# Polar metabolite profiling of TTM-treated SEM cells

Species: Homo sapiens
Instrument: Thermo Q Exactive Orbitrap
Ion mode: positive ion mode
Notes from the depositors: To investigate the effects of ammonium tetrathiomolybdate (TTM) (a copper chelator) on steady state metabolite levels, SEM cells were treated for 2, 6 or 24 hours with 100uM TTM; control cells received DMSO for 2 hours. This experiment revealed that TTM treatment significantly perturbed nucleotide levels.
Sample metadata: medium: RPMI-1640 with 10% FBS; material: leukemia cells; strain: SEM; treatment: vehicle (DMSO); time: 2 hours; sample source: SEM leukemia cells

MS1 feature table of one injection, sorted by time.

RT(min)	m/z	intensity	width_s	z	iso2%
19.18	430.796	1.3e5	22	-	-
19.18	640.752	1.3e5	37	-	-
19.18	550.737	1.3e5	27	-	-
19.18	496.768	1.2e5	22	-	-
19.18	718.727	9.5e4	26	-	-
19.18	466.780	9.4e4	14	-	-
19.18	700.690	8.5e4	31	-	-
19.20	338.807	2.6e5	19	-	-
19.20	616.708	1.7e5	28	-	-
19.20	512.807	1.4e5	20	-	-
19.20	412.848	1.3e5	20	-	-
19.20	488.762	1.2e5	26	-	-
19.20	534.788	1.2e5	31	-	-
19.20	251.055	1.1e5	40	-	-
19.20	678.709	1.1e5	25	-	-
19.20	420.320	9.4e4	57	-	-
19.20	117.066	8.9e4	23	-	-
19.20	656.727	8.7e4	25	-	-
19.22	96.928	2.3e5	21	-	-
19.22	155.107	1.5e5	78	-	-
19.22	184.074	1.3e5	73	-	-
19.22	178.123	1.3e5	71	-	-
19.22	594.727	9.5e4	30	-	-
19.22	526.718	9.3e4	20	-	-
19.24	740.709	1.1e5	22	-	-
19.26	429.241	1.0e5	62	-	-
19.32	179.036	3.2e5	75	-	-
19.32	191.165	1.7e5	86	-	-
19.34	198.150	1.0e5	76	-	-
19.44	140.127	2.8e5	76	-	-
19.44	102.055	1.2e5	78	-	-
19.46	160.181	3.1e5	126	-	-
19.46	331.003	1.4e5	74	-	-
19.46	173.118	8.4e4	46	-	-
19.48	114.092	4.7e5	82	-	-
19.48	172.117	1.1e5	73	-	-
19.50	136.022	1.4e5	75	-	-
19.50	163.076	1.0e5	67	-	-
19.54	421.175	1.2e5	67	-	-
19.56	195.123	3.8e5	73	-	-
19.56	194.085	1.8e5	54	-	-
19.56	104.107	1.1e5	10	-	-
19.56	147.169	8.8e4	73	-	-
19.60	193.134	1.7e5	71	-	-
19.62	119.090	1.3e5	77	-	-
19.64	279.160	1.9e5	73	1	-
19.64	190.050	1.1e5	71	-	-
19.66	205.087	8.3e4	76	-	-
19.70	194.118	5.0e5	74	-	-
19.70	193.144	8.5e4	71	-	-
19.72	90.092	3.1e5	77	-	-
19.78	171.138	2.0e5	81	-	-
19.78	139.018	1.8e5	47	-	-
19.82	213.099	4.7e5	59	-	-
19.82	239.149	1.8e5	77	-	-
19.82	226.181	1.3e5	73	-	-
19.82	244.191	8.8e4	74	-	-
19.82	304.249	8.6e4	67	-	-
19.84	251.186	2.8e5	73	1	-
19.84	143.040	2.5e5	42	-	-
19.84	159.150	9.1e4	74	-	-
19.86	170.118	1.5e5	67	-	-
19.88	239.140	4.7e5	67	-	-
19.88	270.149	3.4e5	41	-	-
19.88	171.186	1.3e5	73	-	-
19.88	436.343	8.3e4	37	-	-
19.94	123.041	4.0e5	40	-	-
19.94	164.067	3.8e5	40	-	-
19.94	145.170	2.2e5	85	-	-
19.94	151.097	1.8e5	83	-	-
19.94	118.123	1.2e5	82	-	-
19.94	190.108	1.0e5	45	-	-
19.96	180.045	1.2e5	43	-	-
19.98	284.198	1.0e5	28	-	-
